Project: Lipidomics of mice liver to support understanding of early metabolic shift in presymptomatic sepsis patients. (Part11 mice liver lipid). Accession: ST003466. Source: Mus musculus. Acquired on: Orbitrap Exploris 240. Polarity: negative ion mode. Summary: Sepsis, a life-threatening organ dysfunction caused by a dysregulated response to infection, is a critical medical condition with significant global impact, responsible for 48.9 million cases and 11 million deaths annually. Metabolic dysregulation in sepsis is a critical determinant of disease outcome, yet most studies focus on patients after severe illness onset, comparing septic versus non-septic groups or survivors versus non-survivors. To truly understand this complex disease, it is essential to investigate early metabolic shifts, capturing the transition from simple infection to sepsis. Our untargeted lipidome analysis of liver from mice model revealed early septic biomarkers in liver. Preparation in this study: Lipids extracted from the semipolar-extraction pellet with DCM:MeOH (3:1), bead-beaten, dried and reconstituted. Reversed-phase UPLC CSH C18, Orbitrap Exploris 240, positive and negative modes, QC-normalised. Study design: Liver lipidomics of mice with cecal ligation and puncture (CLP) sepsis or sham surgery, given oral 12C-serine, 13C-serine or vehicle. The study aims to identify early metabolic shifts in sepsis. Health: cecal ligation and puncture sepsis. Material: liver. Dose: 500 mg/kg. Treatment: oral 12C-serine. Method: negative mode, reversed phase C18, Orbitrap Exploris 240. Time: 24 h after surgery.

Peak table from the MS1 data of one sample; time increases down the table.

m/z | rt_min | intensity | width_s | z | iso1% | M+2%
947.493 | 7.69 | 7.0e4 | 3 | - | - | -
1074.445 | 7.69 | 5.7e4 | 3 | - | - | -
203.978 | 7.69 | 5.2e4 | 7 | - | - | -
1130.464 | 7.70 | 1.3e5 | 7 | 1 | 63 | -
347.020 | 7.70 | 7.6e4 | 10 | - | - | -
1198.452 | 7.70 | 7.5e4 | 7 | - | - | -
1046.496 | 7.70 | 7.4e4 | 6 | - | - | -
310.931 | 7.70 | 5.2e4 | 7 | - | - | -
504.135 | 7.70 | 5.0e4 | 3 | - | - | -
208.977 | 7.71 | 1.3e5 | 12 | - | - | -
222.985 | 7.71 | 8.7e4 | 7 | - | - | -
756.480 | 7.71 | 6.4e4 | 5 | - | - | -
1022.498 | 7.71 | 6.0e4 | 9 | 1 | 99 | -
308.908 | 7.71 | 5.8e4 | 5 | - | - | -
440.889 | 7.71 | 5.2e4 | 4 | - | - | -
1074.514 | 7.71 | 5.1e4 | 5 | - | - | -
229.920 | 7.71 | 5.0e4 | 3 | - | - | -
252.997 | 7.72 | 2.0e5 | 12 | - | - | -
1094.507 | 7.72 | 1.6e5 | 16 | 1 | 59 | -
761.581 | 7.72 | 8.3e4 | 9 | - | - | -
1084.474 | 7.72 | 7.7e4 | 9 | - | - | -
857.515 | 7.72 | 6.1e4 | 6 | - | - | -
1086.475 | 7.72 | 5.8e4 | 5 | - | - | -
1078.456 | 7.72 | 5.7e4 | 7 | - | - | -
1123.446 | 7.72 | 5.2e4 | 4 | - | - | -
766.538 | 7.72 | 5.2e4 | 3 | - | - | -
894.547 | 7.72 | 5.2e4 | 5 | - | - | -
726.509 | 7.72 | 5.0e4 | 5 | - | - | -
965.553 | 7.73 | 2.2e5 | 16 | 1 | 36 | -
1032.533 | 7.73 | 1.3e5 | 15 | - | - | -
465.247 | 7.73 | 1.3e5 | 17 | - | - | -
1089.495 | 7.73 | 9.0e4 | 13 | - | - | -
920.562 | 7.73 | 7.2e4 | 9 | 1 | 56 | -
225.002 | 7.73 | 7.1e4 | 6 | - | - | -
1224.465 | 7.73 | 5.9e4 | 5 | - | - | -
1156.478 | 7.74 | 1.1e5 | 13 | 1 | 57 | -
211.949 | 7.74 | 9.6e4 | 9 | - | - | -
974.507 | 7.74 | 7.5e4 | 11 | 1 | 95 | -
1162.495 | 7.74 | 6.4e4 | 6 | - | - | -
956.520 | 7.74 | 6.0e4 | 7 | - | - | -
281.950 | 7.74 | 5.1e4 | 7 | - | - | -
948.502 | 7.75 | 1.7e5 | 18 | - | - | -
1033.548 | 7.75 | 1.4e5 | 12 | - | - | -
846.569 | 7.75 | 1.2e5 | 12 | - | - | -
1019.496 | 7.75 | 9.2e4 | 15 | - | - | -
711.497 | 7.75 | 8.5e4 | 18 | - | - | -
215.869 | 7.75 | 7.9e4 | 11 | - | - | -
1043.503 | 7.75 | 5.8e4 | 8 | 1 | 90 | -
1218.447 | 7.75 | 5.7e4 | 6 | - | - | -
263.889 | 7.75 | 4.9e4 | 5 | - | - | -
1088.492 | 7.76 | 1.7e5 | 14 | - | - | -
976.507 | 7.76 | 1.3e5 | 11 | 1 | 57 | -
980.523 | 7.76 | 1.1e5 | 14 | 1 | 83 | -
1010.543 | 7.76 | 1.1e5 | 11 | - | - | -
797.535 | 7.76 | 7.5e4 | 7 | - | - | -
1048.506 | 7.76 | 6.7e4 | 9 | - | - | -
963.557 | 7.76 | 5.4e4 | 12 | - | - | -
912.536 | 7.78 | 2.6e5 | 12 | 1 | 70 | -
965.494 | 7.78 | 6.1e4 | 14 | - | - | -
841.554 | 7.78 | 4.9e4 | 5 | - | - | -
1015.508 | 7.79 | 6.8e4 | 8 | - | - | -
752.523 | 7.79 | 5.5e4 | 12 | - | - | -
942.555 | 7.80 | 1.8e5 | 15 | - | - | -
1497.073 | 7.80 | 1.3e5 | 9 | - | - | -
943.479 | 7.80 | 9.7e4 | 11 | - | - | -
1034.557 | 7.80 | 9.6e4 | 9 | - | - | -
1042.494 | 7.80 | 8.8e4 | 13 | - | - | -
769.554 | 7.80 | 8.5e4 | 5 | - | - | -
944.557 | 7.80 | 7.3e4 | 13 | - | - | -
740.558 | 7.80 | 7.2e4 | 4 | - | - | -
845.565 | 7.81 | 2.5e5 | 12 | - | - | -
1030.443 | 7.81 | 5.9e4 | 3 | - | - | -
902.501 | 7.81 | 5.2e4 | 7 | - | - | -
648.481 | 7.81 | 4.9e4 | 5 | - | - | -
823.482 | 7.82 | 2.3e5 | 18 | - | - | -
990.550 | 7.82 | 1.3e5 | 11 | 1 | 44 | -
821.552 | 7.82 | 1.2e5 | 16 | - | - | -
899.569 | 7.82 | 9.5e4 | 20 | - | - | -
838.431 | 7.82 | 9.0e4 | 9 | - | - | -
888.439 | 7.82 | 8.6e4 | 11 | - | - | -
978.505 | 7.82 | 6.3e4 | 13 | - | - | -
207.147 | 7.82 | 6.1e4 | 10 | - | - | -
920.477 | 7.83 | 9.7e4 | 11 | - | - | -
950.463 | 7.83 | 8.5e4 | 9 | - | - | -
892.433 | 7.83 | 8.5e4 | 8 | - | - | -
739.579 | 7.83 | 8.4e4 | 8 | - | - | -
860.436 | 7.83 | 8.1e4 | 10 | - | - | -
942.408 | 7.83 | 8.1e4 | 10 | - | - | -
1000.438 | 7.83 | 5.6e4 | 20 | - | - | -
798.465 | 7.84 | 1.4e5 | 11 | 1 | 47 | -
914.540 | 7.84 | 1.3e5 | 9 | 1 | 41 | -
943.559 | 7.84 | 1.2e5 | 10 | - | - | -
925.439 | 7.84 | 1.2e5 | 8 | - | - | -
962.552 | 7.84 | 1.2e5 | 11 | - | - | -
921.479 | 7.84 | 9.5e4 | 11 | - | - | -
729.177 | 7.84 | 6.1e4 | 14 | - | - | -
227.496 | 7.84 | 5.8e4 | 7 | - | - | -
1044.498 | 7.84 | 5.0e4 | 7 | - | - | -
858.452 | 7.85 | 1.8e5 | 11 | 1 | 49 | -
883.433 | 7.85 | 1.7e5 | 8 | 1 | 82 | -
886.442 | 7.85 | 1.7e5 | 9 | 1 | 58 | -
1496.069 | 7.85 | 1.5e5 | 9 | - | - | -
929.434 | 7.85 | 1.2e5 | 6 | 1 | 45 | -
997.423 | 7.85 | 9.8e4 | 9 | - | - | -
768.553 | 7.85 | 9.1e4 | 16 | - | - | -
982.446 | 7.85 | 7.1e4 | 13 | 1 | 70 | -
994.418 | 7.85 | 5.7e4 | 11 | - | - | -
1087.490 | 7.85 | 5.2e4 | 6 | - | - | -
852.491 | 7.86 | 2.3e5 | 10 | 1 | 66 | 38
801.503 | 7.86 | 1.6e5 | 7 | - | - | -
809.505 | 7.86 | 9.7e4 | 9 | - | - | -
1058.537 | 7.86 | 7.4e4 | 12 | - | - | -
773.533 | 7.87 | 2.5e5 | 10 | 1 | 50 | -
998.424 | 7.87 | 2.3e5 | 11 | 1 | 52 | -
942.470 | 7.87 | 1.6e5 | 9 | - | - | -
926.428 | 7.87 | 1.3e5 | 10 | - | - | -
920.425 | 7.87 | 9.5e4 | 6 | - | - | -
952.427 | 7.87 | 8.7e4 | 11 | - | - | -
449.312 | 7.87 | 8.4e4 | 15 | - | - | -
1072.430 | 7.87 | 7.7e4 | 7 | 1 | 58 | -
891.468 | 7.87 | 6.6e4 | 19 | - | - | -
865.456 | 7.87 | 6.0e4 | 8 | - | - | -
902.493 | 7.87 | 5.5e4 | 5 | - | - | -
1004.440 | 7.88 | 2.0e5 | 12 | 1 | 60 | -
1134.398 | 7.90 | 7.4e4 | 11 | - | - | -
928.423 | 7.90 | 6.6e4 | 5 | - | - | -
880.437 | 7.90 | 5.8e4 | 12 | - | - | -
940.477 | 7.90 | 5.5e4 | 7 | - | - | -
969.476 | 7.90 | 4.9e4 | 5 | - | - | -
1066.411 | 7.91 | 1.3e5 | 10 | - | - | -
281.950 | 7.91 | 5.0e4 | 13 | - | - | -
953.440 | 7.92 | 8.2e4 | 20 | - | - | -
231.871 | 7.92 | 7.2e4 | 18 | - | - | -
310.905 | 7.92 | 6.1e4 | 13 | - | - | -
222.028 | 7.93 | 8.0e4 | 19 | - | - | -
318.937 | 7.93 | 6.7e4 | 12 | - | - | -
543.224 | 7.94 | 9.4e4 | 17 | - | - | -
300.003 | 7.94 | 5.6e4 | 15 | - | - | -
1036.471 | 7.94 | 5.2e4 | 11 | - | - | -
854.525 | 7.95 | 5.7e4 | 11 | - | - | -
535.288 | 7.95 | 5.6e4 | 18 | - | - | -
313.968 | 7.95 | 5.0e4 | 15 | - | - | -
257.819 | 7.96 | 1.1e5 | 13 | - | - | -
347.020 | 7.96 | 6.7e4 | 17 | - | - | -
215.868 | 7.97 | 2.2e5 | 13 | - | - | -
207.837 | 7.97 | 1.8e5 | 10 | - | - | -
288.936 | 7.97 | 1.5e5 | 16 | - | - | -
254.957 | 7.97 | 1.4e5 | 14 | - | - | -
261.892 | 7.97 | 1.3e5 | 9 | - | - | -
229.921 | 7.97 | 1.3e5 | 11 | - | - | -
440.888 | 7.97 | 1.2e5 | 13 | - | - | -
467.190 | 7.97 | 7.4e4 | 15 | - | - | -
378.918 | 7.97 | 7.4e4 | 11 | - | - | -
570.846 | 7.97 | 5.6e4 | 9 | - | - | -
396.000 | 7.97 | 4.9e4 | 11 | - | - | -
242.943 | 7.98 | 2.4e5 | 13 | - | - | -
836.581 | 7.98 | 1.5e5 | 8 | 1 | 54 | -
310.931 | 7.98 | 1.1e5 | 11 | - | - | -
502.859 | 7.98 | 7.9e4 | 14 | - | - | -
1022.427 | 7.98 | 5.3e4 | 6 | - | - | -
418.894 | 7.98 | 5.1e4 | 10 | - | - | -
246.965 | 7.98 | 5.1e4 | 12 | - | - | -
502.137 | 7.99 | 2.1e5 | 11 | 1 | 28 | -
492.109 | 7.99 | 1.6e5 | 11 | 1 | 22 | -
512.166 | 7.99 | 1.5e5 | 16 | 1 | 30 | 37
255.822 | 7.99 | 1.1e5 | 9 | - | - | -
274.960 | 7.99 | 9.5e4 | 11 | - | - | -
263.889 | 7.99 | 7.9e4 | 8 | - | - | -
231.918 | 7.99 | 7.5e4 | 11 | - | - | -
318.023 | 7.99 | 6.2e4 | 13 | - | - | -
1062.474 | 7.99 | 6.2e4 | 13 | - | - | -
223.839 | 7.99 | 6.1e4 | 7 | - | - | -
626.253 | 7.99 | 5.7e4 | 13 | - | - | -
460.104 | 7.99 | 5.6e4 | 12 | - | - | -
241.946 | 7.99 | 5.3e4 | 10 | - | - | -
1085.406 | 7.99 | 5.2e4 | 9 | - | - | -
205.840 | 8.00 | 1.7e5 | 13 | - | - | -
742.540 | 8.00 | 1.1e5 | 7 | - | - | -
979.451 | 8.00 | 7.6e4 | 13 | - | - | -
946.440 | 8.00 | 6.8e4 | 11 | - | - | -
294.885 | 8.00 | 5.8e4 | 12 | - | - | -
222.985 | 8.00 | 5.3e4 | 15 | - | - | -
209.834 | 8.00 | 5.0e4 | 13 | - | - | -
1056.458 | 8.00 | 4.9e4 | 11 | - | - | -
1031.459 | 8.02 | 1.5e5 | 10 | - | - | -
1008.461 | 8.02 | 6.2e4 | 9 | 1 | 85 | -
892.468 | 8.02 | 6.1e4 | 10 | - | - | -
825.483 | 8.02 | 5.9e4 | 11 | - | - | -
309.174 | 8.02 | 5.4e4 | 26 | - | - | -
955.447 | 8.02 | 5.4e4 | 10 | 1 | 82 | -
951.233 | 8.02 | 5.2e4 | 11 | 1 | 77 | -
1021.430 | 8.02 | 5.2e4 | 15 | - | - | -
495.221 | 8.02 | 5.1e4 | 15 | - | - | -
321.904 | 8.02 | 5.1e4 | 12 | - | - | -
1014.412 | 8.02 | 5.1e4 | 7 | 1 | 42 | 60
863.493 | 8.03 | 1.7e5 | 11 | 1 | 42 | -
777.528 | 8.03 | 1.3e5 | 8 | 1 | 42 | -
879.508 | 8.03 | 1.3e5 | 12 | - | - | -
890.463 | 8.03 | 1.2e5 | 21 | - | - | -
248.960 | 8.03 | 1.1e5 | 87 | - | - | -
848.541 | 8.03 | 6.7e4 | 7 | 1 | 60 | -
508.876 | 8.03 | 6.4e4 | 11 | - | - | -
1154.396 | 8.03 | 6.2e4 | 9 | - | - | -
1076.449 | 8.03 | 6.1e4 | 11 | - | - | -
1036.408 | 8.03 | 6.0e4 | 10 | - | - | -
907.456 | 8.03 | 5.7e4 | 5 | - | - | -
507.294 | 8.03 | 5.6e4 | 18 | - | - | -
1024.439 | 8.04 | 2.2e5 | 11 | 1 | 53 | 36
1092.426 | 8.04 | 1.8e5 | 10 | 1 | 58 | -
968.484 | 8.04 | 1.8e5 | 10 | 1 | 54 | -
909.449 | 8.04 | 1.1e5 | 11 | 1 | 91 | -
1098.444 | 8.04 | 1.0e5 | 10 | 1 | 54 | -
984.456 | 8.04 | 7.0e4 | 11 | 1 | 54 | -
743.543 | 8.04 | 6.5e4 | 9 | - | - | -
1222.384 | 8.04 | 5.4e4 | 10 | 1 | 76 | -
1082.397 | 8.04 | 5.1e4 | 13 | - | - | -
884.472 | 8.05 | 2.4e5 | 9 | 1 | 48 | -
898.503 | 8.05 | 2.1e5 | 8 | 1 | 57 | -
952.438 | 8.05 | 1.5e5 | 10 | - | - | -
824.481 | 8.05 | 1.3e5 | 15 | - | - | -
968.422 | 8.05 | 1.3e5 | 7 | 1 | 51 | -
916.471 | 8.05 | 1.3e5 | 14 | 1 | 62 | -
946.492 | 8.05 | 1.2e5 | 9 | 1 | 75 | -
1160.414 | 8.05 | 8.8e4 | 9 | 1 | 62 | 45
827.518 | 8.05 | 8.5e4 | 11 | - | - | -
1020.430 | 8.05 | 8.5e4 | 11 | - | - | -
994.486 | 8.05 | 8.4e4 | 9 | 1 | 62 | -
1014.478 | 8.05 | 6.7e4 | 5 | 1 | 50 | -
976.482 | 8.06 | 1.5e5 | 5 | - | - | -
978.442 | 8.06 | 9.9e4 | 14 | - | - | -
1023.437 | 8.06 | 8.8e4 | 13 | - | - | -
1032.464 | 8.06 | 6.8e4 | 12 | - | - | -
880.504 | 8.06 | 6.8e4 | 5 | - | - | -
1114.416 | 8.06 | 6.5e4 | 7 | - | - | -
348.984 | 8.06 | 6.4e4 | 16 | - | - | -
776.521 | 8.07 | 2.7e5 | 9 | - | - | -
878.504 | 8.07 | 2.3e5 | 11 | - | - | -
606.510 | 8.07 | 9.1e4 | 7 | - | - | -
940.548 | 8.07 | 7.7e4 | 7 | - | - | -
1046.429 | 8.07 | 7.4e4 | 16 | 1 | 77 | -
1017.523 | 8.07 | 7.1e4 | 6 | 1 | 98 | -
906.445 | 8.07 | 6.9e4 | 24 | - | - | -
951.455 | 8.07 | 6.6e4 | 12 | - | - | -
674.497 | 8.07 | 5.8e4 | 9 | - | - | -
257.957 | 8.07 | 5.6e4 | 7 | - | - | -
343.995 | 8.08 | 1.6e5 | 45 | - | - | -
787.574 | 8.08 | 8.3e4 | 9 | 1 | 39 | -
915.460 | 8.08 | 6.2e4 | 13 | - | - | -
1111.404 | 8.08 | 6.1e4 | 17 | - | - | -
911.567 | 8.08 | 6.1e4 | 8 | - | - | -
300.013 | 8.08 | 5.6e4 | 15 | - | - | -
921.566 | 8.08 | 5.2e4 | 15 | - | - | -
1063.477 | 8.08 | 5.2e4 | 12 | - | - | -
865.590 | 8.09 | 2.2e5 | 10 | - | - | -
955.552 | 8.09 | 1.4e5 | 8 | 1 | 57 | -
878.591 | 8.09 | 1.3e5 | 8 | - | - | -
927.561 | 8.09 | 9.0e4 | 9 | - | - | -
928.506 | 8.09 | 6.2e4 | 11 | - | - | -
838.455 | 8.09 | 5.1e4 | 6 | - | - | -
796.597 | 8.10 | 1.7e5 | 9 | - | - | -
265.148 | 8.10 | 8.3e4 | 13 | - | - | -
984.548 | 8.12 | 6.1e4 | 29 | - | - | -
743.139 | 8.12 | 6.0e4 | 9 | - | - | -
849.494 | 8.13 | 2.2e5 | 17 | - | - | -
377.273 | 8.13 | 1.4e5 | 84 | - | - | -
866.594 | 8.13 | 9.6e4 | 12 | - | - | -
995.548 | 8.13 | 7.2e4 | 6 | - | - | -
1467.113 | 8.13 | 6.6e4 | 8 | 1 | 135 | -
945.471 | 8.13 | 5.8e4 | 10 | - | - | -
859.434 | 8.14 | 2.1e5 | 7 | - | - | -
421.226 | 8.14 | 1.8e5 | 16 | 1 | 33 | -
897.482 | 8.14 | 9.0e4 | 16 | 1 | 75 | -
522.195 | 8.14 | 6.6e4 | 26 | - | - | -
1041.412 | 8.14 | 6.3e4 | 13 | - | - | -
982.532 | 8.14 | 6.1e4 | 10 | - | - | -
231.932 | 8.15 | 2.3e5 | 18 | - | - | -
862.440 | 8.15 | 1.5e5 | 8 | 1 | 87 | 77
981.444 | 8.15 | 1.4e5 | 12 | - | - | -
901.440 | 8.15 | 9.6e4 | 10 | - | - | -
905.435 | 8.15 | 7.4e4 | 7 | - | - | -
326.187 | 8.15 | 7.2e4 | 22 | - | - | -
922.579 | 8.16 | 1.0e5 | 10 | - | - | -
920.564 | 8.16 | 1.0e5 | 14 | - | - | -
934.443 | 8.16 | 8.3e4 | 10 | - | - | -
814.433 | 8.16 | 7.5e4 | 8 | - | - | -
728.523 | 8.16 | 7.0e4 | 7 | - | - | -
775.468 | 8.16 | 7.0e4 | 9 | - | - | -
344.135 | 8.16 | 6.7e4 | 14 | - | - | -
1455.017 | 8.16 | 6.7e4 | 7 | - | - | -
871.549 | 8.16 | 6.5e4 | 11 | - | - | -
870.430 | 8.16 | 6.4e4 | 7 | - | - | -
959.449 | 8.16 | 6.2e4 | 9 | - | - | -
799.480 | 8.17 | 2.6e5 | 10 | - | - | -
777.502 | 8.17 | 1.7e5 | 8 | 1 | 38 | -
862.597 | 8.17 | 1.1e5 | 9 | 1 | 56 | -
715.446 | 8.17 | 1.0e5 | 5 | - | - | -
277.184 | 8.17 | 9.6e4 | 19 | - | - | -
890.534 | 8.17 | 8.8e4 | 8 | 1 | 58 | -
810.566 | 8.18 | 2.1e5 | 10 | 1 | 47 | -
860.440 | 8.18 | 1.9e5 | 8 | - | - | -
903.429 | 8.18 | 1.3e5 | 12 | 1 | 56 | -
973.421 | 8.18 | 1.1e5 | 8 | - | - | -
868.431 | 8.18 | 7.3e4 | 9 | - | - | -
841.457 | 8.18 | 6.5e4 | 7 | 1 | 71 | -
897.430 | 8.18 | 5.9e4 | 9 | - | - | -
992.402 | 8.18 | 5.7e4 | 12 | - | - | -
791.545 | 8.19 | 2.6e5 | 9 | - | - | -
834.450 | 8.19 | 2.6e5 | 11 | 1 | 37 | -
1498.087 | 8.19 | 2.0e5 | 7 | 1 | 59 | -
774.465 | 8.19 | 1.4e5 | 10 | - | - | -
926.461 | 8.19 | 1.4e5 | 7 | 1 | 54 | -
845.564 | 8.19 | 1.2e5 | 11 | 1 | 38 | -
944.469 | 8.19 | 1.2e5 | 12 | - | - | -
239.903 | 8.19 | 8.4e4 | 55 | - | - | -
858.534 | 8.19 | 7.7e4 | 6 | - | - | -
291.200 | 8.19 | 7.7e4 | 16 | - | - | -
1104.382 | 8.19 | 6.5e4 | 12 | - | - | -
1032.385 | 8.19 | 6.3e4 | 12 | - | - | -
1006.440 | 8.19 | 5.9e4 | 9 | - | - | -
1042.411 | 8.20 | 1.9e5 | 10 | 1 | 53 | -
918.470 | 8.20 | 1.8e5 | 9 | 1 | 57 | -
866.456 | 8.20 | 1.7e5 | 9 | 1 | 53 | -
964.549 | 8.20 | 1.7e5 | 12 | 1 | 61 | -
880.540 | 8.20 | 1.3e5 | 10 | 1 | 58 | -
785.504 | 8.20 | 1.1e5 | 8 | - | - | -
792.575 | 8.20 | 9.5e4 | 8 | 1 | 53 | -
815.435 | 8.20 | 5.7e4 | 7 | - | - | -
931.430 | 8.20 | 5.1e4 | 10 | - | - | -
974.423 | 8.21 | 2.7e5 | 11 | 1 | 57 | -
818.546 | 8.21 | 2.4e5 | 12 | 1 | 49 | 40
773.468 | 8.21 | 1.7e5 | 10 | - | - | -
902.427 | 8.21 | 1.4e5 | 12 | - | - | -
840.453 | 8.21 | 1.3e5 | 12 | - | - | -
1048.428 | 8.21 | 1.1e5 | 12 | 1 | 48 | -
861.448 | 8.21 | 1.0e5 | 11 | - | - | -
918.406 | 8.21 | 9.5e4 | 10 | 1 | 51 | 35
856.436 | 8.21 | 8.0e4 | 10 | 1 | 60 | -
912.538 | 8.21 | 7.9e4 | 10 | 1 | 80 | -
986.461 | 8.21 | 7.1e4 | 18 | - | - | -
993.404 | 8.21 | 5.1e4 | 10 | - | - | -
748.519 | 8.22 | 2.2e5 | 9 | 1 | 23 | -
1110.400 | 8.22 | 1.1e5 | 13 | - | - | -
970.417 | 8.22 | 7.8e4 | 14 | - | - | -
1088.491 | 8.22 | 6.8e4 | 8 | 1 | 38 | -
1012.457 | 8.22 | 6.6e4 | 11 | - | - | -
980.524 | 8.22 | 5.2e4 | 7 | - | - | -
1026.520 | 8.24 | 2.0e5 | 11 | 1 | 64 | 22
362.875 | 8.24 | 7.0e4 | 15 | - | - | -
815.503 | 8.24 | 6.6e4 | 7 | - | - | -
768.554 | 8.25 | 7.5e4 | 12 | - | - | -
948.510 | 8.25 | 5.5e4 | 13 | - | - | -
636.278 | 8.26 | 1.5e5 | 9 | 1 | 33 | -
814.501 | 8.27 | 1.2e5 | 8 | - | - | -
1456.036 | 8.27 | 6.9e4 | 11 | - | - | -
503.140 | 8.27 | 5.2e4 | 22 | - | - | -
608.331 | 8.29 | 9.7e4 | 71 | - | - | -
824.543 | 8.29 | 6.3e4 | 8 | - | - | -
638.457 | 8.29 | 6.1e4 | 8 | - | - | -
507.294 | 8.29 | 5.8e4 | 22 | - | - | -
647.354 | 8.29 | 5.3e4 | 9 | - | - | -
460.104 | 8.29 | 5.2e4 | 9 | - | - | -
1457.040 | 8.30 | 5.9e4 | 15 | - | - | -
558.466 | 8.31 | 2.3e5 | 9 | 1 | 33 | 35
637.485 | 8.32 | 1.4e5 | 9 | - | - | -
348.984 | 8.32 | 7.8e4 | 19 | - | - | -
306.937 | 8.33 | 1.6e5 | 27 | - | - | -
585.485 | 8.33 | 1.5e5 | 9 | 1 | 38 | -
845.514 | 8.38 | 5.6e4 | 7 | - | - | -
812.544 | 8.39 | 2.6e5 | 9 | 1 | 54 | 17
1007.458 | 8.39 | 1.7e5 | 13 | 1 | 34 | -
955.451 | 8.39 | 1.1e5 | 12 | 1 | 70 | -
745.467 | 8.39 | 9.2e4 | 9 | - | - | -
677.480 | 8.39 | 8.9e4 | 9 | 1 | 38 | -
858.525 | 8.39 | 7.4e4 | 9 | - | - | -
1038.471 | 8.39 | 6.5e4 | 12 | - | - | -
916.549 | 8.39 | 5.8e4 | 11 | 1 | 55 | -
1198.383 | 8.39 | 5.7e4 | 11 | 1 | 53 | -
944.485 | 8.40 | 1.7e5 | 14 | - | - | -
888.455 | 8.40 | 1.4e5 | 8 | - | - | -
908.563 | 8.40 | 1.1e5 | 11 | 1 | 46 | -
826.499 | 8.40 | 9.7e4 | 10 | - | - | -
893.480 | 8.40 | 9.6e4 | 13 | - | - | -
1023.436 | 8.40 | 9.4e4 | 7 | - | - | -
758.337 | 8.40 | 7.5e4 | 9 | 1 | 57 | 76
882.451 | 8.40 | 7.2e4 | 12 | 1 | 86 | -
384.161 | 8.40 | 6.2e4 | 11 | - | - | -
804.521 | 8.40 | 6.1e4 | 10 | - | - | -
801.483 | 8.40 | 6.1e4 | 13 | - | - | -
985.464 | 8.40 | 6.0e4 | 11 | - | - | -
906.478 | 8.40 | 5.5e4 | 9 | 1 | 86 | -
860.468 | 8.41 | 2.6e5 | 11 | 1 | 42 | -
836.542 | 8.41 | 1.3e5 | 9 | 1 | 48 | -
878.504 | 8.41 | 9.7e4 | 13 | - | - | -
844.511 | 8.41 | 9.0e4 | 9 | - | - | -
1022.430 | 8.41 | 8.2e4 | 13 | - | - | -
873.489 | 8.41 | 6.7e4 | 11 | - | - | -
868.468 | 8.41 | 6.7e4 | 18 | - | - | -
971.486 | 8.41 | 5.0e4 | 13 | - | - | -
1016.411 | 8.41 | 4.9e4 | 12 | - | - | -
824.484 | 8.42 | 2.8e5 | 11 | 1 | 84 | -
